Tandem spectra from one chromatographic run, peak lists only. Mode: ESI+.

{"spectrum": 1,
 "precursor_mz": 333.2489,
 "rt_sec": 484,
 "ms2": [[95.0857, 25], [135.0475, 28], [154.1235, 26], [158.9907, 30], [167.0328, 30], [202.1257, 27], [203.1398, 25], [213.0754, 24], [221.2307, 27], [239.2336, 64], [249.9302, 22], [257.2443, 22], [258.2892, 33], [267.0913, 29], [277.1960, 28], [293.1819, 37], [293.2671, 26], [298.1849, 22], [304.1563, 32], [311.1795, 23], [313.2331, 28], [313.2699, 100], [314.2719, 23], [316.2094, 32], [317.1833, 21], [325.1965, 27], [331.1785, 34], [331.2132, 20]]}

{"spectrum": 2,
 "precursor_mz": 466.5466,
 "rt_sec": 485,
 "ms2": [[136.9319, 83], [153.0630, 100], [184.9832, 96], [243.9446, 94], [267.1531, 87], [279.0746, 78], [283.1587, 89], [293.1716, 98], [315.6611, 96], [327.1850, 83], [329.1931, 91], [330.9035, 72], [331.3958, 76], [353.1976, 80], [353.2537, 78], [359.0789, 85], [359.2638, 83], [361.1561, 87], [379.2782, 83], [382.3190, 94], [391.2072, 98], [393.8647, 87], [400.3129, 100], [428.0898, 78], [430.3298, 89], [442.1664, 80], [442.3297, 100], [446.3275, 94]]}

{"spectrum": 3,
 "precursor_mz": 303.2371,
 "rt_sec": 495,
 "ms2": [[161.1343, 65], [162.0627, 77], [179.0899, 67], [179.1538, 70], [184.8887, 100], [189.1643, 68], [193.1706, 72], [198.1478, 70], [209.0971, 60], [209.1835, 93], [223.0671, 87], [223.0938, 63], [223.1146, 70], [233.0443, 70], [241.1060, 65], [243.1405, 60], [249.1885, 75], [253.1436, 62], [260.2795, 58], [277.0572, 63], [280.0499, 83], [281.1776, 90], [285.1585, 58], [301.1354, 67], [301.1742, 85]]}

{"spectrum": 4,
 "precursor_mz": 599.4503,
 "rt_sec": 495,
 "ms2": [[155.0565, 5], [158.9691, 5], [163.0981, 4], [177.1192, 4], [187.8582, 4], [196.1242, 5], [199.1411, 4], [216.1294, 5], [221.1570, 5], [244.0848, 4], [247.1569, 5], [303.2263, 4], [319.1923, 100], [319.7051, 4], [320.1990, 27], [321.1971, 10], [323.1912, 9], [325.2041, 8], [326.2070, 4], [333.1919, 4], [333.6534, 5], [336.8966, 5], [337.1414, 4], [337.2043, 49], [338.2091, 15], [339.2202, 5], [341.2067, 7], [355.2064, 5], [402.2867, 4], [411.2736, 4], [417.3335, 4], [418.7821, 5], [461.1868, 7], [461.7932, 5], [509.3602, 5], [583.4458, 4]]}

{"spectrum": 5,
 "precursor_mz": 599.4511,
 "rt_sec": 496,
 "ms2": [[145.0626, 6], [157.0976, 6], [166.0030, 5], [169.0994, 6], [172.9041, 6], [175.1487, 6], [189.1614, 5], [193.1981, 6], [207.1389, 5], [220.0838, 7], [223.1323, 5], [224.1501, 5], [250.0309, 5], [273.1126, 6], [285.2154, 6], [303.1853, 5], [303.2165, 6], [307.0962, 7], [315.1487, 6], [315.2807, 7], [318.7768, 6], [319.1948, 100], [320.1978, 13], [337.2033, 60], [338.2075, 23], [339.2015, 6], [360.2209, 10], [425.8569, 6], [456.8154, 6], [461.1903, 11], [464.3065, 8], [561.4156, 5], [561.4675, 5], [596.3937, 8], [596.5457, 5], [596.5841, 5]]}

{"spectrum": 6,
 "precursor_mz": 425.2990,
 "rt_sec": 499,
 "ms2": [[105.0750, 86], [143.0846, 63], [145.0913, 70], [193.1537, 62], [196.7968, 68], [197.1391, 63], [209.0738, 57], [220.9310, 67], [235.0595, 75], [244.2120, 62], [256.0328, 70], [258.1932, 71], [265.2520, 63], [288.9261, 52], [295.1958, 78], [297.1857, 71], [301.1344, 83], [307.0996, 59], [315.1874, 60], [324.9892, 56], [325.2763, 67], [335.8450, 60], [345.1651, 63], [350.2081, 79], [358.2347, 83], [367.2174, 60], [401.2810, 57], [404.2125, 59], [405.7744, 86], [410.3453, 65], [411.3578, 100], [417.1053, 76], [421.7353, 60], [422.3731, 71], [423.3956, 52], [423.7798, 73]]}

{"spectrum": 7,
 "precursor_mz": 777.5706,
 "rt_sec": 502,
 "ms2": [[129.0562, 40], [197.1264, 38], [215.1546, 49], [237.2094, 39], [243.0834, 54], [244.0783, 38], [249.1851, 38], [265.2572, 38], [266.2723, 40], [311.8293, 40], [336.2488, 42], [337.2653, 69], [347.2165, 38], [457.3301, 38], [483.7603, 42], [495.2904, 93], [497.3118, 100], [498.2594, 42], [498.3111, 40], [517.2048, 39], [521.3076, 73], [522.3181, 82], [523.3248, 49], [533.4105, 38], [541.3964, 39], [551.3511, 46], [592.2564, 38], [600.4307, 40], [603.4872, 42], [605.8019, 38], [619.5303, 43], [628.6982, 44], [656.2845, 43], [709.7307, 38], [752.7680, 39], [775.5647, 49]]}

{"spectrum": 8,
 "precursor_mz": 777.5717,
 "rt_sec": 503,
 "ms2": [[95.0838, 24], [111.0616, 24], [157.0975, 24], [162.1385, 28], [218.9308, 26], [239.2336, 27], [243.0843, 25], [272.1891, 32], [295.1513, 25], [304.9376, 26], [314.1001, 30], [314.2694, 34], [327.1490, 31], [337.2724, 48], [352.1585, 28], [353.3322, 27], [356.9025, 26], [433.0906, 32], [462.0320, 26], [483.2526, 29], [489.0667, 26], [493.3450, 40], [495.1280, 31], [495.2878, 67], [497.3071, 100], [498.3140, 40], [499.3122, 24], [509.3640, 25], [521.3051, 52], [582.3261, 25], [601.4280, 35], [601.5200, 32], [608.9260, 25], [628.0795, 29], [707.4664, 30], [775.4520, 39]]}

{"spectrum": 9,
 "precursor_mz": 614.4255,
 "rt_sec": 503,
 "ms2": [[93.0686, 38], [139.1086, 29], [142.0771, 30], [195.1086, 28], [200.1499, 35], [209.1256, 35], [214.1283, 32], [331.1820, 29], [383.3703, 34], [395.3392, 37], [415.3553, 41], [417.2700, 29], [424.9004, 34], [434.3506, 46], [436.3478, 44], [450.2305, 30], [460.2179, 37], [473.2254, 45], [475.2450, 42], [478.2276, 29], [485.2583, 32], [487.2507, 51], [487.3781, 32], [489.8944, 32], [501.2267, 31], [511.0722, 33], [523.2554, 62], [525.2922, 28], [533.2435, 28], [552.2745, 39], [561.2483, 28], [594.2709, 35], [595.0541, 31], [611.2693, 100], [611.3361, 30], [612.2858, 67]]}

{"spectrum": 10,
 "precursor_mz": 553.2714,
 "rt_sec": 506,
 "ms2": [[107.9668, 65], [111.1245, 43], [124.1192, 46], [173.1474, 44], [191.0629, 41], [205.1187, 55], [209.9754, 47], [211.1479, 41], [217.1207, 53], [221.1478, 49], [229.0781, 41], [269.1344, 49], [273.1355, 42], [313.2682, 55], [332.7920, 43], [369.0540, 41], [386.1106, 47], [397.7605, 59], [410.7686, 49], [412.2179, 43], [419.1725, 100], [431.2619, 53], [445.0711, 41], [482.3692, 59], [483.1388, 48], [489.0930, 42], [501.2668, 73], [508.0847, 52], [509.3820, 44], [518.2552, 54], [529.7946, 42], [535.2919, 51], [537.4397, 44], [549.8333, 42], [551.2693, 64], [551.3058, 53]]}

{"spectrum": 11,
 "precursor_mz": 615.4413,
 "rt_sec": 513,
 "ms2": [[97.0753, 43], [139.1319, 47], [157.0999, 37], [161.0278, 48], [199.1094, 35], [203.1907, 42], [214.1310, 43], [226.1356, 34], [233.0711, 53], [254.0684, 35], [266.0610, 38], [277.1660, 41], [300.1984, 35], [313.2117, 34], [314.1457, 51], [337.2740, 100], [340.2832, 42], [342.1543, 47], [349.1955, 47], [402.2899, 38], [449.6926, 40], [457.7936, 34], [467.2953, 40], [468.2638, 43], [479.8022, 37], [507.8197, 36], [539.3695, 36], [539.5452, 35], [548.8254, 42], [584.8776, 41], [585.6248, 38], [586.6269, 36], [601.5139, 91], [612.4056, 64], [613.3318, 48], [613.4112, 34]]}

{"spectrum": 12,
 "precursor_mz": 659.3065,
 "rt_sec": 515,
 "ms2": [[158.9663, 91], [160.0445, 68], [185.0102, 74], [187.1113, 65], [250.1314, 62], [255.1609, 65], [263.2315, 61], [266.1845, 65], [288.9309, 62], [333.2277, 68], [372.2723, 67], [374.2563, 62], [384.1070, 59], [386.0244, 64], [395.2757, 70], [410.0872, 59], [417.2311, 62], [425.1997, 89], [432.2625, 67], [456.7890, 59], [475.8307, 68], [483.2437, 79], [517.2407, 100], [517.3856, 68], [524.6583, 59], [538.9123, 62], [616.8531, 59], [620.4616, 67], [637.7471, 97], [639.3080, 65], [639.4879, 61], [642.3018, 61], [644.4539, 70], [655.4484, 59], [656.3973, 64], [657.3805, 85]]}

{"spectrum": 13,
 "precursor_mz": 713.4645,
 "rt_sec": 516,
 "ms2": [[101.0346, 37], [137.1253, 34], [158.9633, 41], [226.9506, 42], [230.1397, 36], [277.1729, 45], [279.1179, 40], [283.1359, 37], [302.0982, 40], [315.2511, 48], [336.0895, 33], [352.1437, 36], [375.1117, 36], [390.1137, 36], [399.1988, 35], [401.1974, 46], [418.2483, 36], [429.1757, 97], [429.3383, 37], [437.3421, 44], [447.1814, 47], [455.1580, 40], [469.1174, 42], [476.2566, 50], [511.3271, 39], [537.4177, 90], [538.4277, 67], [539.3172, 83], [540.3151, 92], [551.8326, 41], [579.8126, 35], [581.2358, 61], [637.3011, 100], [658.4226, 36], [669.4424, 36], [686.4016, 34]]}

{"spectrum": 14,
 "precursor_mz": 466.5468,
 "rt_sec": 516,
 "ms2": [[109.0968, 47], [119.0852, 59], [196.0967, 51], [219.0929, 55], [233.0076, 56], [242.2875, 55], [259.0990, 63], [274.9674, 47], [278.1047, 49], [291.1851, 64], [319.1819, 48], [343.2231, 63], [359.7279, 72], [367.1984, 53], [418.7819, 63], [421.2367, 53], [428.3575, 48], [434.9108, 49], [448.8242, 100], [449.3502, 59], [449.8135, 65], [458.1093, 76], [463.4496, 45], [464.2963, 51], [464.3462, 52]]}

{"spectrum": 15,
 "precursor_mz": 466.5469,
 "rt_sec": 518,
 "ms2": [[91.0657, 56], [129.1422, 51], [139.0477, 48], [163.0624, 53], [168.0840, 55], [184.0750, 53], [210.1199, 58], [213.0465, 55], [219.0636, 69], [221.0179, 58], [235.2398, 47], [238.0686, 47], [242.2901, 62], [260.9509, 47], [263.9233, 51], [274.0905, 53], [293.7344, 55], [315.6896, 50], [330.9098, 53], [335.6849, 57], [337.2765, 56], [340.2104, 49], [379.2553, 51], [385.2512, 49], [398.2652, 49], [409.3506, 52], [410.2631, 56], [411.2371, 51], [417.1707, 59], [418.2730, 64], [421.1555, 61], [421.2699, 50], [421.3557, 51], [423.3188, 100], [464.2725, 68], [464.3488, 58]]}

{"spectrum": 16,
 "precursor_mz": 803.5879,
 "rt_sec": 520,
 "ms2": [[128.9568, 26], [174.0654, 19], [181.9723, 24], [185.0483, 28], [185.1241, 23], [243.0845, 25], [247.1381, 20], [271.1364, 21], [305.1326, 20], [335.1939, 20], [341.2941, 25], [348.2410, 22], [392.3222, 21], [397.1737, 20], [404.3649, 23], [437.2176, 36], [491.1630, 27], [521.3153, 74], [522.2996, 32], [523.3223, 100], [524.3293, 59], [528.1702, 20], [534.8689, 20], [549.2601, 20], [562.4632, 25], [563.5162, 20], [594.4625, 25], [624.3997, 22], [637.9490, 22], [684.5210, 20], [740.0730, 20], [740.6741, 21], [771.4366, 28], [800.5569, 21], [801.4610, 47], [801.8318, 22]]}

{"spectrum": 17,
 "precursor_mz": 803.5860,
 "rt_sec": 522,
 "ms2": [[184.0718, 45], [194.9987, 34], [203.0606, 27], [226.9492, 39], [241.1399, 28], [249.1068, 24], [255.7243, 22], [270.1477, 23], [337.2707, 23], [339.2912, 28], [341.2794, 21], [354.3059, 25], [383.3512, 26], [384.1114, 23], [405.2418, 21], [420.9922, 22], [426.3091, 22], [464.8173, 23], [485.3071, 27], [521.3005, 61], [523.3188, 100], [524.3260, 30], [527.2240, 25], [533.1858, 22], [551.2862, 22], [553.2552, 23], [603.2385, 23], [660.4366, 22], [671.4783, 23], [681.9306, 28], [754.1125, 22], [766.6849, 22], [799.5413, 26], [800.5657, 42], [801.4407, 23], [801.4921, 31]]}

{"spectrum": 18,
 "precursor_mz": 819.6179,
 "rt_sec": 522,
 "ms2": [[61.9190, 24], [175.1488, 28], [184.0345, 25], [185.0429, 25], [239.2388, 47], [301.2111, 24], [313.2721, 69], [336.2466, 30], [339.2879, 28], [350.2904, 30], [353.2635, 28], [366.2307, 26], [415.2584, 27], [437.2010, 27], [449.1619, 25], [462.1737, 28], [466.5193, 35], [496.4047, 26], [505.6524, 32], [523.3242, 100], [524.3295, 36], [539.2838, 77], [540.3047, 30], [565.1426, 27], [581.3282, 25], [586.3918, 30], [591.4870, 53], [602.5055, 25], [618.5406, 30], [658.5354, 41], [694.4445, 27], [754.8942, 27], [803.4683, 25], [810.4161, 28], [817.4053, 43], [817.5229, 46]]}

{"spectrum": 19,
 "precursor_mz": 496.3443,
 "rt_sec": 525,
 "ms2": [[95.0490, 11], [165.0967, 11], [177.1192, 12], [196.0607, 11], [197.0977, 10], [220.9351, 18], [224.0252, 9], [226.9520, 24], [235.2216, 10], [270.3081, 10], [277.1268, 11], [298.9865, 10], [312.2129, 10], [362.9245, 16], [371.2062, 9], [374.1876, 12], [382.8177, 10], [385.2201, 10], [397.2532, 9], [401.3652, 11], [411.1606, 10], [441.8155, 10], [442.1753, 10], [442.3051, 10], [443.2477, 12], [443.7754, 12], [445.3195, 10], [455.2689, 9], [457.3231, 16], [461.4126, 11], [481.2603, 14], [486.3117, 9], [493.2687, 12], [494.3173, 11], [494.5648, 100], [494.8409, 10]]}

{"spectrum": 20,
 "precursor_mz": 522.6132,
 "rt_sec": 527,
 "ms2": [[109.0969, 44], [143.9741, 47], [150.0472, 52], [156.9730, 46], [165.0814, 47], [196.0579, 43], [214.0645, 47], [215.0994, 35], [215.1403, 55], [228.9850, 37], [243.0877, 37], [321.1871, 53], [356.3806, 50], [364.1960, 56], [393.7664, 36], [397.2651, 56], [433.3066, 43], [461.1989, 38], [466.7158, 46], [473.3733, 35], [483.3426, 26], [484.2950, 43], [485.3549, 100], [486.3731, 36], [519.3323, 39], [520.5964, 38]]}

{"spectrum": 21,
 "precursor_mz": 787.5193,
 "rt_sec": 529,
 "ms2": [[135.1170, 19], [171.1136, 19], [188.1528, 22], [209.1258, 19], [209.1891, 22], [265.2570, 22], [275.2151, 17], [279.2296, 17], [301.2135, 18], [305.1847, 19], [310.2396, 18], [340.2933, 19], [361.1916, 29], [366.1620, 19], [371.1754, 18], [383.2414, 19], [388.2098, 18], [424.3553, 20], [427.2875, 18], [432.2465, 19], [489.2767, 18], [493.2764, 100], [494.2702, 21], [495.3100, 19], [496.2849, 34], [522.4049, 18], [532.4690, 26], [535.2903, 60], [553.4751, 20], [617.5061, 30], [677.4424, 21], [779.4056, 18], [784.4208, 27], [785.4749, 37], [785.5389, 38], [785.8192, 21]]}

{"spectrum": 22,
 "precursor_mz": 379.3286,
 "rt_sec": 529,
 "ms2": [[93.0648, 12], [105.0730, 17], [106.9211, 13], [107.0775, 15], [139.0758, 16], [165.1273, 13], [175.1461, 14], [195.1782, 12], [209.1344, 19], [227.2056, 12], [228.0703, 15], [229.9224, 13], [260.7290, 13], [295.1980, 100], [301.2069, 47], [313.2016, 70], [314.2117, 14], [325.0361, 13], [331.2207, 16], [333.2571, 13], [339.3299, 13], [339.3665, 14], [352.2634, 18], [361.3052, 13], [361.3340, 12], [363.1711, 12], [375.2584, 12], [377.1970, 12], [377.2439, 14], [377.2889, 14]]}

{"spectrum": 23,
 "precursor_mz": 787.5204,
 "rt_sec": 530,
 "ms2": [[133.0981, 30], [145.0986, 31], [157.1001, 38], [168.9778, 32], [197.1321, 36], [220.0986, 29], [249.9995, 40], [257.2468, 46], [283.1087, 32], [289.0970, 31], [309.2459, 50], [311.2510, 42], [317.2135, 35], [328.1903, 29], [336.2210, 30], [361.1714, 29], [373.1949, 49], [379.3056, 34], [405.1335, 30], [424.8474, 30], [465.3665, 53], [493.2797, 100], [495.2701, 29], [508.2467, 31], [513.2720, 29], [519.3043, 30], [521.3228, 30], [535.2903, 68], [571.9329, 34], [587.6984, 36], [662.6374, 29], [697.0428, 32], [701.4000, 31], [784.5118, 38], [785.4792, 47], [785.6295, 33]]}

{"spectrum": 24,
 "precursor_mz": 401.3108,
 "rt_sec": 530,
 "ms2": [[95.9435, 84], [144.9955, 55], [156.0343, 66], [162.9684, 93], [164.9666, 51], [182.9965, 78], [183.1165, 63], [187.1496, 63], [190.8430, 52], [207.1361, 69], [211.0093, 70], [214.1896, 60], [253.7771, 60], [257.2573, 66], [259.1440, 67], [280.2129, 52], [288.2010, 60], [297.9308, 52], [301.2131, 64], [303.1889, 54], [313.2086, 100], [317.1456, 49], [330.7189, 54], [333.1591, 73], [352.1887, 63], [355.1979, 52], [381.1800, 61], [393.2359, 52], [393.7385, 73], [394.2323, 58], [394.2837, 70], [398.3843, 66], [398.8492, 66], [399.2144, 49], [399.3247, 54]]}

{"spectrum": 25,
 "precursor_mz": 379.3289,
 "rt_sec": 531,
 "ms2": [[111.1140, 17], [141.1582, 16], [147.9434, 14], [154.0618, 14], [159.1174, 17], [161.0887, 15], [177.1614, 14], [188.1036, 16], [234.1329, 19], [254.1702, 19], [265.2536, 20], [269.7780, 14], [279.1977, 14], [279.2209, 14], [280.2661, 17], [294.2870, 15], [295.1001, 17], [295.1909, 71], [296.1981, 22], [301.2092, 100], [303.2234, 21], [313.2040, 59], [313.7406, 19], [319.2317, 22], [320.1355, 15], [331.2112, 54], [332.2228, 14], [337.6965, 24], [339.3371, 14], [345.2465, 15], [356.7372, 15], [361.3377, 15], [363.1861, 15], [367.0268, 16], [377.2305, 38], [377.3313, 30]]}

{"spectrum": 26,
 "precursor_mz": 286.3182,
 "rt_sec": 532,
 "ms2": [[111.1160, 14], [113.0036, 13], [113.0205, 12], [125.0276, 13], [127.1482, 15], [137.9724, 17], [147.1165, 14], [152.0157, 15], [156.0391, 13], [158.9436, 13], [192.1757, 15], [201.1703, 15], [206.0660, 16], [207.1071, 21], [208.8377, 16], [220.9393, 18], [228.7949, 13], [236.2079, 17], [238.9441, 13], [245.1425, 14], [245.8472, 12], [264.1848, 18], [266.2883, 16], [268.2566, 14], [268.2957, 13], [279.9194, 15], [284.2934, 100], [284.3302, 29]]}

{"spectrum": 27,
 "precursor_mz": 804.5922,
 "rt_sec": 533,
 "ms2": [[121.1023, 37], [184.0746, 33], [190.1642, 34], [199.1121, 36], [226.9516, 34], [231.1518, 41], [309.2478, 49], [359.7501, 33], [369.1492, 41], [371.2092, 44], [400.1212, 34], [425.1713, 40], [455.1955, 36], [469.1904, 73], [493.2757, 67], [494.2755, 52], [500.3395, 34], [521.3060, 81], [522.3140, 43], [523.3129, 79], [525.2645, 44], [526.2527, 40], [617.3138, 33], [674.4013, 61], [675.4130, 34], [677.3720, 43], [678.3944, 44], [691.4203, 34], [714.6158, 38], [715.4406, 41], [717.4101, 96], [757.4500, 100], [758.4518, 71], [759.4561, 35], [801.5171, 43], [802.9420, 41]]}

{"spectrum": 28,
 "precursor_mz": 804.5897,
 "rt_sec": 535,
 "ms2": [[201.0784, 16], [203.0519, 23], [226.9517, 24], [229.0480, 17], [247.1304, 17], [339.1024, 15], [340.1110, 18], [362.9259, 18], [401.2117, 15], [401.2730, 18], [437.1729, 16], [454.2879, 16], [480.2910, 15], [493.2765, 17], [521.3062, 42], [522.3171, 30], [523.3286, 39], [524.2665, 15], [524.3311, 20], [525.2628, 51], [526.2625, 17], [530.2208, 15], [573.8807, 15], [591.3087, 21], [627.8202, 15], [674.3977, 18], [677.3851, 100], [715.4050, 34], [716.4029, 23], [717.4105, 51], [718.4226, 26], [757.4523, 17], [757.5333, 15], [758.4479, 19], [786.4715, 15], [801.4763, 19]]}

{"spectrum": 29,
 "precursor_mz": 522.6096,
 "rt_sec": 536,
 "ms2": [[157.0627, 68], [166.1031, 100], [193.0902, 86], [202.8932, 73], [229.1355, 71], [231.1280, 79], [233.1566, 73], [253.1560, 68], [255.1771, 81], [256.0616, 71], [258.2861, 73], [266.0906, 84], [315.9937, 69], [319.1891, 66], [320.8624, 69], [323.1194, 82], [325.7899, 76], [357.1095, 71], [383.8149, 64], [397.2530, 92], [397.7688, 63], [400.7353, 81], [416.4514, 71], [454.6912, 68], [455.3577, 74], [459.2944, 64], [468.2128, 73], [469.4323, 79], [472.3127, 73], [479.2974, 71], [480.9719, 76], [481.3124, 77], [481.3692, 71], [501.4365, 64], [502.1141, 69], [505.3614, 63]]}

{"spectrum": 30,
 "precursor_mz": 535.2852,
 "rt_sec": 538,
 "ms2": [[155.1059, 67], [184.8912, 52], [202.0748, 82], [207.0358, 58], [207.0959, 51], [239.2306, 57], [254.0751, 53], [257.2476, 49], [258.1005, 54], [259.0894, 56], [277.1895, 54], [282.3222, 68], [284.3019, 49], [299.0551, 54], [310.2114, 58], [313.2790, 65], [328.1830, 49], [375.2814, 52], [401.2412, 67], [410.2648, 56], [421.2247, 63], [433.1989, 95], [435.2014, 61], [435.2517, 87], [436.2505, 49], [437.2672, 56], [445.3484, 62], [467.3347, 52], [475.2004, 52], [491.3123, 90], [497.3094, 54], [506.2200, 63], [507.2725, 100], [509.2690, 75], [515.4142, 57], [533.3294, 57]]}

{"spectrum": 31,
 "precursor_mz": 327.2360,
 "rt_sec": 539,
 "ms2": [[135.1159, 47], [139.1111, 53], [140.1152, 49], [143.1023, 46], [150.1301, 62], [164.0755, 40], [169.1953, 51], [183.1555, 58], [191.1732, 51], [192.9936, 45], [193.0848, 46], [207.1735, 42], [227.1277, 56], [232.2035, 42], [239.2462, 45], [247.1256, 44], [265.2550, 46], [266.2414, 36], [268.3029, 55], [283.2628, 43], [284.2894, 100], [285.3002, 40], [286.1103, 51], [286.3056, 87], [287.9242, 52], [320.2284, 40], [325.1722, 43], [325.2075, 51]]}

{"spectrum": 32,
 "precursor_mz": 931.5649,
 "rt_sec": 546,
 "ms2": [[97.1050, 49], [119.0919, 47], [226.9571, 52], [229.1267, 43], [371.2869, 40], [376.2772, 37], [380.2174, 42], [381.2950, 42], [393.6797, 38], [430.0527, 49], [475.3240, 38], [489.3008, 38], [491.2573, 38], [495.3415, 41], [499.3937, 37], [509.2257, 37], [520.1790, 41], [525.3708, 37], [586.4749, 44], [588.4567, 44], [588.4954, 40], [605.4802, 45], [653.3103, 100], [653.3879, 37], [654.2530, 37], [654.3258, 64], [659.4044, 38], [679.6827, 37], [681.3390, 57], [695.4891, 44], [770.4897, 40], [927.5578, 52], [928.5638, 56], [929.4506, 57], [929.5587, 49], [929.6434, 44]]}

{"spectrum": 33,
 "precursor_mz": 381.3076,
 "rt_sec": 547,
 "ms2": [[132.0762, 57], [145.0508, 55], [150.9653, 53], [156.0401, 36], [184.0268, 52], [191.9969, 59], [193.1568, 67], [200.1503, 56], [238.9755, 57], [293.1551, 47], [295.1963, 100], [297.1862, 76], [313.2048, 55], [315.1738, 49], [319.1611, 56], [324.2296, 56], [338.2936, 49], [339.1909, 65], [339.3742, 60], [345.2027, 52], [350.2646, 49], [352.7234, 49], [379.3215, 65], [379.3757, 56]]}

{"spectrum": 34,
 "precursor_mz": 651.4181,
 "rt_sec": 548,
 "ms2": [[124.1194, 6], [141.1017, 8], [165.1275, 6], [177.0398, 6], [214.0413, 5], [220.9322, 6], [226.9539, 6], [227.9594, 5], [233.1507, 6], [263.1223, 8], [335.1165, 5], [342.1258, 5], [363.2511, 5], [369.2458, 5], [371.1450, 6], [372.1310, 6], [453.1822, 5], [474.2485, 7], [477.8264, 6], [492.2547, 5], [509.3020, 6], [530.1850, 6], [565.2203, 4], [566.2458, 5], [597.4509, 5], [612.9163, 5], [613.4338, 7], [615.4238, 100], [615.9304, 5], [616.4265, 49], [617.4254, 8], [618.4248, 4], [631.4017, 5], [648.3563, 5], [648.4594, 4], [649.5528, 5]]}

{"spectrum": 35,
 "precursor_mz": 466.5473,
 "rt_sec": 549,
 "ms2": [[94.8590, 42], [139.0385, 41], [155.0641, 49], [165.1275, 42], [190.0880, 67], [214.2481, 45], [221.0891, 41], [241.1772, 39], [242.2860, 100], [243.8829, 50], [247.1696, 42], [270.3132, 35], [322.1475, 52], [327.2216, 50], [328.2232, 49], [336.1667, 47], [339.2167, 49], [341.2209, 38], [360.2345, 42], [376.2966, 46], [389.1990, 41], [409.2624, 62], [410.7735, 41], [413.8568, 42], [426.7698, 40], [438.8341, 42], [444.3460, 60], [446.7320, 57], [452.6783, 42], [464.3409, 45], [464.3845, 38]]}

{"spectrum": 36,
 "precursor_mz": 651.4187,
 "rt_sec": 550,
 "ms2": [[107.0303, 10], [167.0305, 8], [199.1436, 8], [202.1289, 10], [203.0551, 9], [211.0876, 10], [235.2462, 10], [236.9218, 10], [245.1370, 11], [249.0756, 8], [273.1854, 10], [286.1509, 9], [294.9365, 9], [311.0292, 9], [335.2478, 9], [355.1796, 8], [398.1782, 8], [424.3312, 9], [425.3116, 8], [522.7057, 9], [565.2463, 9], [566.2525, 8], [614.8987, 9], [615.4190, 100], [615.7281, 8], [616.4235, 76], [616.6371, 8], [617.3588, 11], [617.4335, 27], [619.4918, 8], [632.3373, 9], [648.5694, 8], [649.3146, 15], [649.3815, 9], [649.4590, 15], [649.8218, 8]]}

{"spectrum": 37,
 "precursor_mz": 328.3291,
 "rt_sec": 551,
 "ms2": [[68.9432, 25], [90.9784, 24], [97.1011, 21], [100.0749, 25], [109.1011, 27], [111.1163, 20], [123.1171, 20], [125.1325, 33], [128.1187, 27], [129.1378, 26], [130.9966, 26], [139.1088, 19], [149.1292, 24], [167.0305, 21], [184.1666, 20], [191.1045, 23], [195.1283, 21], [206.0436, 25], [209.1202, 21], [223.2039, 20], [251.1559, 24], [273.6942, 46], [275.2772, 20], [276.7030, 24], [282.2757, 22], [283.3098, 22], [286.3057, 20], [293.2822, 33], [294.2058, 27], [295.6819, 24], [299.1518, 21], [299.1965, 20], [304.6810, 20], [310.2153, 20], [310.3098, 100], [321.2036, 19]]}

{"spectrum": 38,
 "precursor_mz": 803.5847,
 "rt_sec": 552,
 "ms2": [[127.0452, 57], [158.9539, 54], [195.0031, 54], [201.0831, 61], [201.1621, 55], [204.1083, 57], [226.9533, 55], [229.1566, 56], [243.0783, 91], [245.0868, 66], [277.1432, 59], [336.2939, 56], [351.2257, 54], [351.3041, 57], [369.2607, 56], [371.1753, 53], [373.0987, 53], [390.9673, 55], [449.8748, 60], [478.3176, 54], [483.3404, 56], [497.3114, 54], [523.2557, 56], [523.3250, 91], [523.6108, 56], [530.3860, 54], [551.3187, 59], [580.3304, 72], [591.3235, 75], [610.1891, 55], [619.3671, 69], [648.3658, 57], [787.5103, 56], [801.4831, 67], [801.5192, 100], [801.5829, 61]]}

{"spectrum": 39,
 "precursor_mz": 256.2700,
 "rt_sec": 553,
 "ms2": [[98.1017, 69], [106.8758, 69], [119.0787, 64], [121.1004, 62], [125.1301, 71], [128.0004, 76], [134.0065, 100], [186.1816, 88], [190.9282, 66], [195.1726, 67], [213.9333, 66], [214.2187, 66], [221.2131, 67], [226.1778, 76], [241.1614, 79]]}

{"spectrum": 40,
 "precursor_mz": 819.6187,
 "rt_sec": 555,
 "ms2": [[150.0644, 19], [174.0261, 20], [191.0000, 21], [193.0794, 19], [216.1076, 19], [226.9489, 21], [239.2317, 38], [313.2747, 47], [325.0543, 19], [338.2826, 24], [339.2879, 100], [346.2943, 21], [353.3062, 21], [385.2319, 34], [397.3089, 22], [465.2424, 22], [493.3768, 20], [501.0049, 20], [501.3345, 23], [523.3191, 98], [524.3284, 23], [537.3450, 61], [538.3453, 29], [539.2892, 100], [540.2951, 38], [541.2851, 22], [542.3005, 27], [565.3043, 29], [577.5237, 36], [591.5032, 24], [596.6291, 21], [658.5205, 24], [751.4866, 24], [775.5441, 20], [816.4882, 27], [817.5101, 97]]}

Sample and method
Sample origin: Cyanobacteria
MS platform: maXis
Preparation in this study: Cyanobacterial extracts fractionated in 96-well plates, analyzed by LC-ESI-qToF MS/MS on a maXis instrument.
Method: LC-ESI-qToF MS/MS, maXis
Study: Cyanobacteria
MassIVE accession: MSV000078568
